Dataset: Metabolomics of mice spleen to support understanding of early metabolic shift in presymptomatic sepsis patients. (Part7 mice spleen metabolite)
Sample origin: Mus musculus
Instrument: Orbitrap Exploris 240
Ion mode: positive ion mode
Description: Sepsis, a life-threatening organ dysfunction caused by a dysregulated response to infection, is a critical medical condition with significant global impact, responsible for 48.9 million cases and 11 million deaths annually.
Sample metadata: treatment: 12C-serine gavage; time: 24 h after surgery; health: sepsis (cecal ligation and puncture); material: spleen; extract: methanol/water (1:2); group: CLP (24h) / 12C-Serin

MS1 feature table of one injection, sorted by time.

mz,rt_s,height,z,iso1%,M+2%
449.240,393,4.4e5,-,-,-
608.822,393,4.3e5,-,-,-
485.251,393,4.2e5,-,-,-
694.851,393,3.9e5,2,43,-
643.334,393,3.5e5,-,-,-
856.440,393,3.4e5,3,135,-
702.586,393,2.7e5,2,89,-
285.124,393,1.5e6,1,11,-
164.074,393,1.2e6,-,-,-
320.161,393,1.0e6,-,-,-
503.325,393,5.0e5,-,-,-
345.213,393,4.3e5,-,-,-
490.940,393,3.4e5,-,-,-
373.187,393,3.2e5,-,-,-
252.166,393,3.1e5,-,-,-
362.208,393,2.8e5,-,-,-
334.176,394,2.1e6,1,14,-
651.917,394,1.5e6,2,75,-
434.947,394,1.4e6,3,75,-
356.158,394,4.1e5,-,-,-
201.123,394,3.8e5,-,-,-
735.907,394,3.4e5,-,-,-
435.211,394,3.0e5,-,-,-
347.171,394,2.8e5,-,-,-
120.081,395,1.9e6,-,-,-
332.218,395,1.2e6,-,-,-
132.102,395,1.2e6,-,-,-
364.187,395,1.2e6,1,21,-
253.152,395,1.1e6,-,-,-
540.761,395,3.8e5,-,-,-
289.095,395,3.7e5,-,-,-
511.758,395,3.6e5,-,-,-
551.324,395,3.1e5,3,78,-
326.148,395,3.1e5,-,-,-
357.243,395,2.5e5,-,-,-
354.200,395,2.5e5,-,-,-
502.273,395,2.5e5,-,-,-
469.602,395,1.3e6,3,86,-
495.318,395,1.1e6,-,-,-
130.086,395,7.8e5,-,-,-
295.165,395,7.3e5,-,-,-
542.799,395,5.2e5,-,-,-
351.132,395,4.4e5,-,-,-
327.137,395,4.1e5,-,-,-
727.423,395,4.0e5,2,77,-
405.214,395,4.0e5,-,-,-
267.168,396,2.0e6,-,-,-
86.096,396,1.9e6,-,-,-
644.909,396,1.5e6,2,62,-
415.219,396,1.4e6,-,-,-
430.275,396,1.1e6,3,60,-
418.217,396,8.5e5,3,77,-
655.396,396,8.4e5,3,106,-
490.286,396,6.0e5,-,-,-
288.192,396,5.1e5,-,-,-
302.207,396,5.0e5,-,-,-
489.274,396,3.9e5,-,-,-
498.340,396,3.5e5,-,-,-
466.948,396,3.5e5,-,-,-
384.190,396,3.5e5,-,-,-
187.108,396,2.8e5,-,-,-
626.822,397,2.3e6,2,80,-
256.166,397,2.2e6,-,-,-
257.150,397,2.2e6,-,-,-
699.417,397,8.9e5,2,102,-
368.161,397,7.8e5,-,-,-
592.837,397,7.7e5,2,71,-
630.805,397,7.5e5,2,64,-
331.989,397,7.1e5,3,74,-
336.192,397,7.1e5,1,24,-
385.245,397,5.5e5,-,-,-
650.706,397,4.9e5,3,111,-
646.773,397,4.7e5,2,67,-
358.174,397,4.6e5,-,-,-
68.869,397,4.5e5,-,-,-
636.033,397,4.0e5,-,-,-
440.190,397,3.7e5,-,-,-
225.160,397,2.7e5,-,-,-
68.925,397,2.7e5,-,-,-
454.766,397,2.6e5,-,-,-
497.480,397,2.5e5,-,-,-
316.223,397,2.2e6,1,17,-
642.351,397,1.2e6,-,-,-
338.205,397,9.3e5,-,-,-
642.100,397,9.3e5,2,105,-
495.767,397,4.8e5,-,-,-
855.798,397,4.4e5,3,151,-
399.260,397,4.3e5,-,-,-
407.229,397,4.0e5,-,-,-
187.096,397,3.1e5,-,-,-
903.183,397,2.8e5,3,113,-
774.587,398,4.5e5,-,-,-
903.350,398,4.2e5,-,-,-
776.302,398,3.9e5,-,-,-
533.659,398,3.7e5,3,100,-
903.683,398,3.4e5,-,-,-
905.853,398,3.2e5,-,-,-
906.018,398,2.9e5,-,-,-
429.211,398,2.8e5,-,-,-
781.446,398,2.6e5,-,-,-
